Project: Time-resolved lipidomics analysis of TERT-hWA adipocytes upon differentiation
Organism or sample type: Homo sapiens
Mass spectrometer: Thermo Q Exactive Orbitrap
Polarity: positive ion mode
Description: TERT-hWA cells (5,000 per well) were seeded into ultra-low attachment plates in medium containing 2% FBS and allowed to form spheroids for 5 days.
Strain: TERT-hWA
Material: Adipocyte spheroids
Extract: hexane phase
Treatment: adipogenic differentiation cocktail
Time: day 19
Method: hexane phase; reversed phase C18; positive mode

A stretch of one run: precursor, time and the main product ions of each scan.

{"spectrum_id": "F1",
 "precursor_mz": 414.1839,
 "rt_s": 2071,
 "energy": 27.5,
 "ms2": [[327.079, 22], [314.040, 9], [253.179, 9], [191.095, 8], [164.921, 13], [148.014, 9], [130.049, 10], [117.057, 8], [97.009, 21], [97.006, 17], [90.977, 16], [66.071, 100], [53.940, 9]]}

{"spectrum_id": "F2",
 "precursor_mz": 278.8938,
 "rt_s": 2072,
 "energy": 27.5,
 "ms2": [[209.081, 21], [191.071, 12], [164.921, 19], [149.024, 100], [101.060, 7], [97.008, 5], [90.977, 5], [87.045, 5], [80.949, 54], [57.071, 19]]}

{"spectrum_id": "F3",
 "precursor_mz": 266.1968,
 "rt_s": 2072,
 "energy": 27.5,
 "ms2": [[218.046, 31], [203.107, 43], [161.060, 53], [159.117, 38], [150.054, 30], [119.138, 25], [115.076, 49], [103.964, 28], [101.060, 43], [97.011, 31], [97.009, 66], [97.005, 69], [94.945, 30], [87.045, 89], [59.050, 100], [57.068, 29]]}

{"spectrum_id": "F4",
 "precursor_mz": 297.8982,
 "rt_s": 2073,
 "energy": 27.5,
 "ms2": [[273.174, 29], [142.989, 25], [97.008, 100]]}

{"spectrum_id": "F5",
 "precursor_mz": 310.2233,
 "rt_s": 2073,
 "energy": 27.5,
 "ms2": [[305.234, 11], [222.046, 10], [190.873, 10], [183.895, 12], [164.921, 72], [101.060, 100], [97.007, 31], [93.897, 11], [66.959, 9], [60.906, 10], [59.050, 15]]}

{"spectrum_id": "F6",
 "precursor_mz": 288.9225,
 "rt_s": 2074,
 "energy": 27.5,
 "ms2": [[220.935, 17], [90.977, 100]]}

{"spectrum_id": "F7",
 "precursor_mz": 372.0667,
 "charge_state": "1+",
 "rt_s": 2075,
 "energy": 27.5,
 "ms2": [[327.078, 38], [272.969, 44], [261.987, 23], [230.143, 26], [217.765, 25], [174.993, 35], [109.992, 23], [108.847, 21], [105.050, 32], [98.985, 54], [97.007, 100], [76.996, 23], [72.105, 24], [56.006, 22]]}

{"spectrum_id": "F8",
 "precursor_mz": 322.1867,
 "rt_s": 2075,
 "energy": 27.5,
 "ms2": [[229.935, 37], [218.975, 44], [187.097, 84], [180.894, 53], [157.050, 48], [145.149, 43], [97.009, 100], [97.006, 83], [62.932, 42], [52.930, 35]]}

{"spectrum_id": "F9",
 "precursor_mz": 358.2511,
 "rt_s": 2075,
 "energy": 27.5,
 "ms2": [[344.013, 12], [222.880, 13], [215.084, 17], [164.921, 46], [149.024, 40], [141.831, 11], [97.008, 28], [97.005, 13], [91.055, 100], [69.915, 10]]}

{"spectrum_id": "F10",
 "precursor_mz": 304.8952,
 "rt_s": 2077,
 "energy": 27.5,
 "ms2": [[164.921, 7], [97.008, 21], [90.977, 100]]}

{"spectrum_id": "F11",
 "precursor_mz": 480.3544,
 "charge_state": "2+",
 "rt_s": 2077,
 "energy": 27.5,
 "ms2": [[897.169, 47], [813.455, 46], [769.907, 46], [684.133, 42], [648.416, 46], [616.212, 43], [547.433, 40], [346.660, 36], [311.629, 45], [306.851, 40], [294.880, 41], [275.380, 36], [269.107, 42], [232.962, 41], [220.934, 48], [207.209, 38], [163.363, 41], [97.006, 87], [90.977, 100], [84.151, 37], [79.884, 39]]}

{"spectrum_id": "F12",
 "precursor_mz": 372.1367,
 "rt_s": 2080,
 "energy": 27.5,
 "ms2": [[327.078, 27], [174.993, 25], [98.985, 35], [97.009, 22], [97.006, 32], [90.977, 22], [65.940, 100], [65.938, 50]]}
